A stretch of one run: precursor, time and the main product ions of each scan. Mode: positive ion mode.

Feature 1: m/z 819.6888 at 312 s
110.070 24
120.082 36
129.101 54
136.075 27
159.091 28
166.060 45
187.143 24
209.139 38
227.108 25
237.134 100
350.221 37
529.344 31
772.425 47
773.432 33

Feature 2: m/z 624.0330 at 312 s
331.954 2
393.970 4
413.975 3
455.985 3
475.993 3
477.988 6
540.005 12
558.016 4
622.029 100
624.032 2

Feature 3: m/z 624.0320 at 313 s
331.953 2
393.970 3
413.975 2
415.970 2
455.987 4
475.992 4
477.989 6
540.006 13
541.007 2
558.016 5
622.029 100

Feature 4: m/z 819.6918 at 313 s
110.074 28
129.101 100
159.091 37
166.060 51
185.091 64
201.129 32
209.090 28
213.162 39
220.111 39
226.151 42
237.134 71
238.138 27
580.286 29
715.410 29

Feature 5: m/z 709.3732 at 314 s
110.071 49
120.080 47
129.102 100
145.102 23
157.097 24
159.088 24
185.095 27
201.122 59
226.122 37
235.115 23
268.165 27
285.172 24
403.209 30
583.324 23

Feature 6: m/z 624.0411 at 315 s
393.975 4
413.982 3
415.977 2
455.992 3
476.000 3
477.995 6
540.012 13
558.023 5
622.038 100
624.041 3

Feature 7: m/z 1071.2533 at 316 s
104.056 20
129.107 25
149.080 21
187.151 28
201.130 25
215.147 24
243.143 21
260.116 100
261.118 24
300.132 21
344.196 18
373.203 34
520.281 18
909.885 21

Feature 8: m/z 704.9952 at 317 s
104.055 23
110.076 24
129.107 100
136.081 43
186.130 21
187.151 32
201.130 20
215.146 27
244.100 23
251.160 17
260.115 63
300.128 27
373.202 27
604.401 21

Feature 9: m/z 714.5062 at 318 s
104.057 21
110.076 23
120.086 18
129.108 100
136.082 37
149.081 18
186.131 17
187.152 33
197.137 15
215.148 17
240.108 18
260.117 57
300.133 16
373.205 17

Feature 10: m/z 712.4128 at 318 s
104.057 14
110.076 20
120.086 33
129.108 100
136.081 41
149.082 16
186.131 19
187.152 31
215.147 22
240.108 22
258.118 21
260.117 47
357.191 17
373.204 16

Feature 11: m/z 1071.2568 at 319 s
104.057 14
129.107 21
149.080 25
187.151 23
201.131 21
215.147 25
260.117 100
300.133 23
344.196 21
373.204 41
374.210 15
401.179 14
674.915 13
675.420 13

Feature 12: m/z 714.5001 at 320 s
102.059 11
110.076 16
120.085 38
129.107 100
136.080 27
159.096 16
186.130 14
187.150 19
233.172 10
240.107 15
240.142 12
260.115 30
300.130 11
358.166 11

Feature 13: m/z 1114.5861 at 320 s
120.083 33
129.106 78
136.085 32
166.096 39
231.075 36
240.111 39
301.142 33
388.112 73
501.201 100
502.202 34
572.244 59
573.242 49
643.276 79
756.370 42

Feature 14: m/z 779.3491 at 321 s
102.056 22
104.054 31
120.082 24
129.104 100
136.078 38
149.077 43
186.126 25
187.147 43
201.127 20
215.142 23
240.139 18
243.138 18
260.109 71
725.941 18

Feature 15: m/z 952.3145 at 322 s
129.103 56
149.076 32
187.148 45
201.127 19
215.141 31
229.123 21
243.138 18
244.095 22
260.110 100
300.124 18
344.188 18
373.198 35
725.943 19
789.990 20

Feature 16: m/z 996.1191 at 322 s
110.073 26
120.083 22
129.104 100
136.078 20
173.130 15
201.125 19
228.137 17
233.166 16
240.099 62
258.112 17
329.148 38
593.324 15
594.331 16
608.394 18

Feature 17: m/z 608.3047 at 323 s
110.070 25
120.081 55
129.101 100
130.106 26
136.074 47
143.082 37
156.078 27
159.090 32
173.131 26
228.137 26
299.206 27
439.160 28
467.243 23
596.258 36

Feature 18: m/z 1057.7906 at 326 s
110.071 32
129.102 69
143.118 33
173.128 28
358.169 34
513.298 32
593.318 100
593.819 58
594.318 31
594.821 24
691.378 29
691.880 20
692.382 20
828.463 19

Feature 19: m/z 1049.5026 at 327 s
110.070 31
129.102 100
130.065 32
136.076 83
159.092 25
169.132 40
173.129 31
186.123 28
214.126 29
226.155 31
258.109 26
291.163 39
312.153 27
581.826 25

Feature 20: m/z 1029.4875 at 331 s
129.102 69
185.127 29
260.088 75
269.119 38
283.175 100
313.115 44
318.150 34
384.152 33
402.159 72
403.169 35
412.225 30
515.241 70
516.243 37
686.392 37

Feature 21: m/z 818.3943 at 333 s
102.056 26
129.102 100
136.074 44
157.098 27
159.092 60
185.091 54
187.141 29
215.134 28
227.106 31
259.160 26
427.182 27
456.254 26
602.242 26
794.416 26

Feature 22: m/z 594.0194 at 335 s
102.068 22
110.071 25
119.048 20
129.101 100
130.064 28
130.107 24
133.084 24
136.077 26
159.091 23
176.116 19
207.113 20
233.125 21
275.158 22
320.159 19

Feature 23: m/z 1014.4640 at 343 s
129.101 42
203.065 30
231.063 58
284.196 23
342.093 25
388.095 71
473.187 36
501.182 100
572.216 46
573.222 32
621.310 24
643.255 63
644.252 36
660.380 28

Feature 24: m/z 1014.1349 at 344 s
110.071 25
120.081 36
129.102 44
158.044 28
213.163 29
231.058 62
273.069 30
388.098 75
501.182 100
502.185 29
572.219 91
573.225 27
643.254 88
855.402 46

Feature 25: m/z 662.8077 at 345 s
102.051 12
120.081 11
129.102 17
142.092 16
143.118 14
171.113 11
173.126 13
199.074 11
213.085 18
227.100 12
295.210 11
465.237 10
622.027 100
633.822 13

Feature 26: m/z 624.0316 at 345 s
331.953 2
393.970 4
415.971 3
455.986 3
475.992 3
477.989 6
540.005 14
558.014 5
622.029 100
624.032 2

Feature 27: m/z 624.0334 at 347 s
331.953 2
393.970 4
413.975 2
415.972 2
455.986 3
475.993 3
477.987 6
540.005 12
558.015 4
622.029 100
624.032 3

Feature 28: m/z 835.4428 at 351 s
120.080 59
129.102 81
130.057 33
136.074 100
159.090 50
169.131 64
172.105 39
173.126 68
226.118 33
228.132 66
241.132 34
242.113 36
312.161 35
357.139 33

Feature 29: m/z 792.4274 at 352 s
120.079 100
129.101 31
136.079 33
159.091 40
171.148 34
186.123 33
199.142 32
212.102 60
213.087 42
228.134 29
283.139 31
325.186 36
343.164 30
509.305 32

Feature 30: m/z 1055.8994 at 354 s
120.080 75
129.102 100
136.073 45
169.093 47
171.111 43
173.127 72
212.103 52
216.096 61
243.133 55
260.157 70
302.092 51
325.185 68
347.194 52
569.342 49

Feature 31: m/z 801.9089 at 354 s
104.051 41
120.081 42
129.102 100
136.077 29
159.088 32
169.098 26
173.127 33
197.127 31
199.106 26
201.120 42
215.137 29
587.284 33
621.339 26
671.381 24

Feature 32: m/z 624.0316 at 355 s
393.969 4
415.972 3
455.987 3
475.994 4
477.989 6
540.005 14
558.016 4
622.029 100
624.031 2

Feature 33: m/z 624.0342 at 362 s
393.970 3
413.976 2
415.970 2
455.987 3
475.993 4
477.989 5
540.006 12
558.016 4
622.029 100
624.033 3

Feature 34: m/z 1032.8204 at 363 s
129.102 54
172.057 49
183.150 38
200.103 38
259.091 47
301.104 75
430.145 100
543.227 69
544.228 40
614.269 51
615.273 24
685.303 48
686.300 33
798.382 29

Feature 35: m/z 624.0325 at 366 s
393.970 4
413.976 2
415.972 2
455.986 3
475.993 3
477.988 5
540.005 13
558.017 5
622.029 100
624.032 3

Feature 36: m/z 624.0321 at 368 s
331.954 2
393.970 4
413.976 2
415.972 2
455.986 3
475.992 3
477.989 5
540.005 11
558.015 4
622.029 100
624.033 2

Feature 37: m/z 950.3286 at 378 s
110.071 21
120.081 100
129.101 26
153.101 18
159.091 34
175.089 28
186.124 19
189.089 20
201.104 23
217.081 32
229.100 41
341.144 29
376.167 41
898.460 18

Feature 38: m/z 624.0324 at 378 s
393.970 3
413.976 2
455.987 3
475.992 3
477.987 5
540.005 13
558.015 4
622.029 100
624.034 3

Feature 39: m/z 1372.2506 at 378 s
120.079 63
130.065 25
133.062 26
153.104 40
159.090 81
201.106 63
228.131 26
229.100 84
230.107 29
341.144 29
376.168 100
454.230 29
461.261 30
489.253 38

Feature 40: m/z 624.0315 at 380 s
393.969 4
413.976 2
415.972 2
455.986 3
475.993 3
477.986 4
540.005 11
558.016 5
622.029 100
624.033 3

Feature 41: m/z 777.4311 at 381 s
104.053 32
110.071 59
120.080 65
121.085 28
129.101 100
136.075 37
155.079 29
157.136 38
159.092 34
185.128 31
199.108 28
261.159 27
480.256 28
706.412 28

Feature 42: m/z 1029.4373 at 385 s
110.072 43
120.081 100
129.101 44
153.110 36
159.093 61
217.081 34
229.099 35
270.109 35
272.105 27
313.151 30
376.168 33
461.260 28
898.479 33
972.492 27

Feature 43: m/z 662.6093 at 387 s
110.072 42
120.080 34
129.102 57
130.067 30
132.082 27
133.086 50
136.076 47
146.092 25
159.089 36
201.121 27
260.111 28
443.260 26
473.204 24
622.027 100

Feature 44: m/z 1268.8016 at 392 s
110.071 40
120.079 52
129.102 76
136.076 100
171.114 32
219.109 30
266.163 35
284.122 47
656.355 32
684.614 39
684.868 35
689.318 27
730.631 27
874.795 27

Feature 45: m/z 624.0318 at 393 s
393.970 3
413.975 2
415.971 2
455.987 3
475.991 3
477.989 4
540.005 12
558.014 4
622.029 100
624.033 2

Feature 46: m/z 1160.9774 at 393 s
119.047 16
120.080 70
129.102 100
136.075 54
201.119 21
215.138 25
216.134 23
226.115 19
226.153 27
228.169 18
231.165 17
243.134 43
631.832 26
913.481 17

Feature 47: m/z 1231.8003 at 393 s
110.071 39
120.081 73
129.102 100
132.102 24
136.076 66
183.149 20
189.124 29
191.118 21
219.114 26
226.117 29
226.155 28
284.123 43
397.208 35
656.841 36

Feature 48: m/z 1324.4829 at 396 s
110.071 75
120.081 100
129.102 74
136.076 72
143.118 52
183.151 40
185.128 38
187.056 37
201.128 41
284.124 84
397.202 39
656.593 37
678.110 49
713.634 41

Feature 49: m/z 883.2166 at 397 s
101.069 16
102.055 17
110.071 20
120.080 88
129.102 100
136.076 26
159.089 22
187.069 18
216.098 19
231.095 21
242.148 16
259.105 19
286.141 17
316.114 15

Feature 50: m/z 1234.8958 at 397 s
110.070 41
120.081 100
129.102 72
136.076 83
183.149 21
189.122 36
219.110 26
226.118 31
226.157 20
266.159 24
284.122 59
684.606 22
685.362 20
875.116 22

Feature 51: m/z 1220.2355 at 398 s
110.071 25
120.080 100
129.102 72
132.102 20
136.076 71
143.117 20
189.124 45
211.148 20
226.118 19
244.090 25
284.123 64
397.205 18
631.827 24
656.336 23

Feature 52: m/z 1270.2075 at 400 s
102.053 26
110.072 41
120.081 100
129.104 32
136.074 54
185.089 30
189.123 30
191.118 26
226.151 44
244.092 27
266.159 32
284.122 60
656.591 26
685.114 30

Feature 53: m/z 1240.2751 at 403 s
110.073 42
120.083 93
129.103 100
136.078 64
189.126 34
191.120 35
197.078 56
201.126 31
226.121 41
244.094 32
277.158 36
284.130 44
656.608 31
730.644 34

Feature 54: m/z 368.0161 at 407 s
105.032 13
113.026 6
121.027 14
148.972 5
149.023 100
149.064 5
150.024 10
173.999 5
205.015 5
206.978 7
227.001 5
235.018 6
284.962 5
321.117 5

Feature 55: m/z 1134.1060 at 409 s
110.071 100
120.080 89
129.100 87
136.075 84
197.073 67
213.086 46
229.100 40
237.134 58
245.077 70
251.118 52
259.093 65
284.129 57
319.143 42
656.337 39

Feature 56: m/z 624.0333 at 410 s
393.971 3
413.976 2
415.971 2
455.986 3
475.993 4
477.988 6
540.005 14
558.016 5
622.030 100
624.033 2

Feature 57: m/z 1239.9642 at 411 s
110.074 62
129.102 81
136.075 81
189.125 43
200.139 35
201.120 44
240.099 36
256.138 45
284.125 100
366.135 39
624.827 35
656.588 43
656.833 49
685.099 36

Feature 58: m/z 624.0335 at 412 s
331.953 3
393.970 3
413.976 2
415.972 3
455.988 3
475.992 4
477.989 6
540.005 13
558.016 5
622.029 100

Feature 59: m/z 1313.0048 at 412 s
120.081 100
129.101 47
136.076 70
189.123 32
191.119 33
212.103 33
219.110 33
240.129 32
284.125 58
656.593 33
684.608 32
684.859 44
685.354 33
875.466 42

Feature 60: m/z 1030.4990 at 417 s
110.070 48
120.080 100
129.101 95
136.075 33
159.093 64
186.080 27
217.086 30
228.132 27
230.125 36
242.149 29
284.156 27
316.173 28
344.162 49
782.434 26

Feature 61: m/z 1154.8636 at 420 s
120.081 75
129.102 100
136.075 31
159.091 72
169.134 28
186.085 33
195.075 27
213.089 26
226.151 60
254.150 27
284.197 30
427.183 31
514.210 31
893.984 42

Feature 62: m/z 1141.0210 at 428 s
110.071 23
120.080 48
129.102 100
130.063 29
136.075 58
159.091 40
199.109 27
213.086 40
217.134 32
227.101 41
228.135 25
240.131 25
242.147 28
357.124 26

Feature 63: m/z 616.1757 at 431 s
152.057 9
198.065 8
255.099 7
297.181 9
298.199 7
454.495 9
499.143 10
531.938 8
557.161 64
558.014 8
558.164 14
559.164 8
614.177 15
616.176 100

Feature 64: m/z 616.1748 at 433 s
177.120 3
286.138 3
299.041 3
337.201 5
391.781 3
496.159 4
497.136 5
498.141 5
498.384 4
555.159 3
557.162 43
558.166 15
614.180 8
616.176 100

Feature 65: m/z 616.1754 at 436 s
136.073 1
498.151 4
543.138 1
555.166 6
556.173 2
557.163 55
557.267 1
558.167 19
559.170 3
614.180 6
616.175 100

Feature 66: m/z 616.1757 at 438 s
498.148 3
499.149 2
543.143 2
555.166 4
556.166 2
557.162 41
558.165 14
559.166 5
614.178 6
616.176 100

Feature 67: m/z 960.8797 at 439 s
110.070 61
120.081 91
129.101 100
136.075 73
159.090 40
183.149 36
185.164 44
201.124 29
211.143 28
228.131 27
251.150 28
256.128 30
341.217 43
616.175 29

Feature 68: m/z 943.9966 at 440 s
110.070 37
120.079 73
129.064 21
129.102 67
136.076 100
159.090 22
169.133 22
201.121 22
204.135 23
315.125 20
441.241 19
479.263 23
616.171 25
794.411 22

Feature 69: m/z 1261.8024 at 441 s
120.080 57
136.075 53
204.133 83
314.116 98
315.128 57
326.170 100
454.230 55
525.263 48
631.339 50
741.325 49
794.404 80
907.487 62
1020.570 66
1091.605 59

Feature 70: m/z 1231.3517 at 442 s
120.081 50
121.084 30
129.102 42
136.073 31
143.118 39
183.146 43
201.122 31
204.086 32
571.177 36
615.166 100
616.173 79
656.353 41
1225.742 31
1231.341 36

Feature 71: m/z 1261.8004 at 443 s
129.101 40
136.075 45
204.134 58
314.117 72
315.128 47
326.171 100
454.229 62
525.265 41
631.337 44
741.322 46
794.403 67
907.488 48
1020.570 50
1091.607 43

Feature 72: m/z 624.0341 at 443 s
393.971 3
413.975 3
455.985 3
475.993 3
477.989 5
540.006 12
558.015 4
622.029 100

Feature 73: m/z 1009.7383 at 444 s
120.081 100
129.102 69
136.075 100
183.149 57
204.133 63
217.064 29
244.094 49
284.195 44
314.115 48
315.129 58
326.172 84
525.264 37
794.402 74
907.484 51

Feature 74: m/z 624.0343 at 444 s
393.971 3
455.986 3
475.992 3
477.989 5
540.006 12
541.008 2
558.016 5
622.029 100
624.032 2

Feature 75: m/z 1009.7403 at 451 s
120.080 93
129.103 81
136.076 100
143.118 36
157.133 37
204.134 32
211.144 28
244.094 66
313.186 29
315.128 43
326.171 73
454.226 29
794.405 62
907.486 31

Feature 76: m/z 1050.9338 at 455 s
110.074 35
120.079 83
129.101 100
132.080 40
136.076 54
157.133 38
159.091 73
169.097 42
189.067 41
197.125 38
204.087 41
213.087 36
283.137 43
300.197 35

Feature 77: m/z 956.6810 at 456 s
110.071 33
120.079 100
129.101 84
130.065 72
136.077 63
143.117 29
159.091 72
183.146 32
186.121 33
213.160 32
226.120 30
233.167 32
370.177 30
486.224 30

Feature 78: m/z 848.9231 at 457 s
110.072 41
120.080 94
129.102 65
136.076 100
159.090 38
169.131 22
187.108 23
200.141 24
201.124 25
207.111 22
217.130 26
226.118 26
229.120 26
240.135 31

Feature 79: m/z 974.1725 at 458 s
110.070 49
119.050 27
120.080 48
129.101 100
136.076 53
141.101 34
143.116 29
155.083 29
159.090 37
195.113 27
200.102 36
242.147 26
244.091 30
244.127 49

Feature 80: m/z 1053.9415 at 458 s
110.071 43
120.079 91
129.102 100
136.075 71
160.095 38
171.112 47
175.096 40
185.094 35
199.108 36
201.120 40
211.143 44
219.153 36
226.121 35
939.504 39

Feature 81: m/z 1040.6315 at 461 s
110.071 23
120.080 100
129.102 45
145.095 23
200.101 23
215.084 46
233.094 32
247.143 26
284.121 23
302.152 21
320.112 31
344.127 47
362.137 33
970.010 21

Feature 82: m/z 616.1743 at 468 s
219.877 4
340.916 4
356.146 3
385.847 3
425.856 3
437.195 4
459.864 5
498.147 3
555.169 4
557.163 40
558.166 12
613.741 3
614.180 9
616.175 100

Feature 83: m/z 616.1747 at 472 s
155.082 5
257.151 5
321.200 8
333.873 5
336.975 5
431.974 6
497.129 5
498.150 7
557.160 51
558.166 15
558.241 7
604.244 6
614.180 16
616.175 100

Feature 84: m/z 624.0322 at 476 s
331.952 3
393.969 4
413.976 2
455.986 3
475.993 3
477.988 5
540.004 14
541.005 2
558.015 4
622.029 100
624.033 2

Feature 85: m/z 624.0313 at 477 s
331.952 3
393.969 4
413.975 3
415.972 2
455.987 3
475.993 3
477.988 5
540.005 13
558.016 4
622.029 100
624.032 2

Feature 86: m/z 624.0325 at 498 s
393.970 4
413.975 2
455.985 4
475.992 4
477.988 6
540.005 13
541.006 3
558.016 4
622.029 100
624.032 3

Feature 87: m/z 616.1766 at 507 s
188.089 19
270.994 19
313.266 19
410.093 16
448.039 17
448.737 17
455.180 17
500.086 16
557.164 38
558.160 18
564.123 19
580.007 16
585.833 18
616.175 100

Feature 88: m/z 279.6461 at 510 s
104.107 60
112.991 55
125.000 33
135.922 26
136.931 36
139.031 24
154.943 22
162.945 46
163.952 38
180.959 22
184.073 100
192.957 22
198.969 22
210.967 35

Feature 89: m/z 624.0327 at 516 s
393.969 3
415.972 2
455.985 2
475.993 3
477.988 5
540.006 13
558.015 4
622.029 100
624.034 2

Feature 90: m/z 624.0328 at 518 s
351.958 2
393.970 3
413.976 2
415.970 3
455.986 3
475.993 4
477.986 5
540.004 11
541.006 2
558.015 5
622.029 100
624.032 3

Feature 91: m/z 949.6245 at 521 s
104.107 9
184.073 26
185.076 2
478.327 5
496.339 100
497.342 25
498.342 5

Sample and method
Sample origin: Homo sapiens
Acquired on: maXis
Method: aqueous extract, maXis
Material: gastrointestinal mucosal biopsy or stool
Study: Human dataset
